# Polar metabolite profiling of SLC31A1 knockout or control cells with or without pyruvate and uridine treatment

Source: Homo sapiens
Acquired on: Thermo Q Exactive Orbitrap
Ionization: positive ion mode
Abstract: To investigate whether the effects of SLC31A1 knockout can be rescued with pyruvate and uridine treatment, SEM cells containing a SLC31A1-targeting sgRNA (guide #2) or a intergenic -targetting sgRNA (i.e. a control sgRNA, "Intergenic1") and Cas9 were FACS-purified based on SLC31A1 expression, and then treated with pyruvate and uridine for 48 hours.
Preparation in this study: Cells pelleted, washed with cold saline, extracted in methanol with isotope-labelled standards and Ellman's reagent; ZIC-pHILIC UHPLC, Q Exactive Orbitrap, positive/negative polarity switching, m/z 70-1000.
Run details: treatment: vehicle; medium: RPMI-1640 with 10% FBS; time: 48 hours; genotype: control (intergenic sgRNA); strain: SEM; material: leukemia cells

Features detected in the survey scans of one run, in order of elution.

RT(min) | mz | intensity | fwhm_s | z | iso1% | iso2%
6.90 | 289.102 | 8.4e4 | 24 | - | - | -
6.90 | 653.101 | 7.0e4 | 15 | - | - | -
6.90 | 329.086 | 6.8e4 | 27 | - | - | -
6.90 | 510.144 | 6.5e4 | 18 | - | - | -
6.90 | 299.075 | 6.1e4 | 19 | - | - | -
6.90 | 266.104 | 5.5e4 | 7 | - | - | -
6.90 | 601.333 | 5.3e4 | 13 | - | - | -
6.90 | 538.141 | 5.2e4 | 9 | - | - | -
6.90 | 176.038 | 4.9e4 | 6 | - | - | -
6.90 | 140.002 | 4.8e4 | 24 | - | - | -
6.92 | 282.083 | 3.7e5 | 18 | - | - | -
6.92 | 182.048 | 2.3e5 | 12 | - | - | -
6.92 | 194.048 | 1.8e5 | 18 | - | - | -
6.92 | 317.085 | 1.7e5 | 18 | - | - | -
6.92 | 188.092 | 1.7e5 | 22 | - | - | -
6.92 | 385.086 | 1.6e5 | 24 | - | - | -
6.92 | 538.005 | 1.5e5 | 19 | - | - | -
6.92 | 261.144 | 1.4e5 | 24 | - | - | -
6.92 | 205.118 | 1.4e5 | 16 | - | - | -
6.92 | 258.072 | 1.3e5 | 19 | - | - | -
6.92 | 138.055 | 1.2e5 | 112 | - | - | -
6.92 | 361.123 | 1.2e5 | 25 | - | - | -
6.92 | 454.054 | 1.1e5 | 10 | - | - | -
6.92 | 205.082 | 1.1e5 | 13 | - | - | -
6.92 | 158.045 | 9.2e4 | 27 | - | - | -
6.92 | 306.117 | 9.2e4 | 13 | - | - | -
6.92 | 413.081 | 6.7e4 | 13 | - | - | -
6.92 | 319.081 | 6.7e4 | 9 | - | - | -
6.92 | 272.087 | 6.2e4 | 16 | - | - | -
6.92 | 380.117 | 5.6e4 | 12 | - | - | -
6.92 | 343.063 | 5.3e4 | 18 | - | - | -
6.92 | 169.061 | 4.4e4 | 10 | - | - | -
6.92 | 198.076 | 4.3e4 | 40 | - | - | -
6.92 | 287.075 | 4.3e4 | 10 | - | - | -
6.95 | 116.065 | 3.3e5 | 19 | - | - | -
6.95 | 191.103 | 2.6e5 | 21 | - | - | -
6.95 | 320.077 | 2.2e5 | 10 | - | - | -
6.95 | 325.063 | 2.1e5 | 15 | - | - | -
6.95 | 433.107 | 1.9e5 | 21 | - | - | -
6.95 | 274.080 | 1.9e5 | 15 | - | - | -
6.95 | 305.097 | 1.6e5 | 16 | - | - | -
6.95 | 187.108 | 1.4e5 | 24 | - | - | -
6.95 | 304.102 | 9.0e4 | 33 | - | - | -
6.95 | 224.101 | 9.0e4 | 30 | - | - | -
6.95 | 452.074 | 8.7e4 | 16 | - | - | -
6.95 | 326.107 | 8.1e4 | 21 | - | - | -
6.95 | 361.074 | 7.6e4 | 55 | - | - | -
6.95 | 172.024 | 7.5e4 | 9 | - | - | -
6.95 | 412.143 | 6.8e4 | 43 | - | - | -
6.95 | 512.160 | 6.5e4 | 58 | - | - | -
6.95 | 201.051 | 6.4e4 | 9 | - | - | -
6.95 | 333.081 | 5.9e4 | 18 | - | - | -
6.95 | 159.113 | 5.5e4 | 22 | - | - | -
6.95 | 288.071 | 5.0e4 | 9 | - | - | -
6.95 | 314.086 | 4.8e4 | 10 | - | - | -
6.95 | 110.060 | 4.8e4 | 27 | - | - | -
6.97 | 306.081 | 1.7e5 | 18 | - | - | -
6.97 | 341.096 | 8.7e4 | 51 | - | - | -
6.97 | 404.117 | 8.2e4 | 10 | - | - | -
6.97 | 297.107 | 7.3e4 | 12 | - | - | -
6.97 | 162.009 | 6.9e4 | 36 | - | - | -
6.97 | 413.067 | 6.4e4 | 9 | - | - | -
6.97 | 379.085 | 6.1e4 | 12 | - | - | -
6.97 | 375.138 | 5.4e4 | 12 | - | - | -
6.97 | 241.081 | 4.9e4 | 18 | - | - | -
6.97 | 177.066 | 4.7e4 | 34 | - | - | -
6.97 | 299.085 | 4.6e4 | 15 | - | - | -
7.00 | 272.076 | 1.4e5 | 31 | - | - | -
7.00 | 154.050 | 1.3e5 | 85 | - | - | -
7.00 | 217.118 | 1.2e5 | 28 | - | - | -
7.00 | 424.144 | 8.6e4 | 19 | - | - | -
7.00 | 444.378 | 8.4e4 | 67 | - | - | -
7.00 | 380.154 | 7.1e4 | 21 | - | - | -
7.00 | 347.107 | 6.6e4 | 19 | - | - | -
7.00 | 329.047 | 6.3e4 | 15 | - | - | -
7.00 | 308.097 | 6.0e4 | 25 | - | - | -
7.00 | 293.086 | 5.0e4 | 22 | - | - | -
7.02 | 160.133 | 2.5e5 | 19 | - | - | -
7.02 | 442.098 | 1.2e5 | 18 | - | - | -
7.02 | 331.112 | 1.0e5 | 144 | - | - | -
7.02 | 116.057 | 8.8e4 | 24 | - | - | -
7.02 | 480.114 | 7.9e4 | 31 | - | - | -
7.02 | 327.069 | 7.5e4 | 49 | - | - | -
7.02 | 318.080 | 7.1e4 | 93 | - | - | -
7.02 | 487.107 | 6.7e4 | 13 | - | - | -
7.02 | 277.074 | 6.5e4 | 18 | - | - | -
7.02 | 428.138 | 6.4e4 | 12 | - | - | -
7.02 | 417.064 | 6.3e4 | 16 | - | - | -
7.02 | 367.060 | 4.7e4 | 12 | - | - | -
7.05 | 463.088 | 2.0e5 | 22 | - | - | -
7.05 | 345.080 | 1.8e5 | 78 | - | - | -
7.05 | 71.068 | 1.5e5 | 18 | - | - | -
7.05 | 231.189 | 1.3e5 | 15 | - | - | -
7.05 | 219.019 | 9.3e4 | 15 | - | - | -
7.05 | 431.092 | 8.4e4 | 30 | - | - | -
7.05 | 432.148 | 7.2e4 | 9 | - | - | -
7.05 | 420.149 | 6.9e4 | 18 | - | - | -
7.05 | 304.149 | 6.3e4 | 10 | - | - | -
7.05 | 408.148 | 5.5e4 | 7 | - | - | -
7.05 | 358.367 | 5.2e4 | 33 | - | - | -
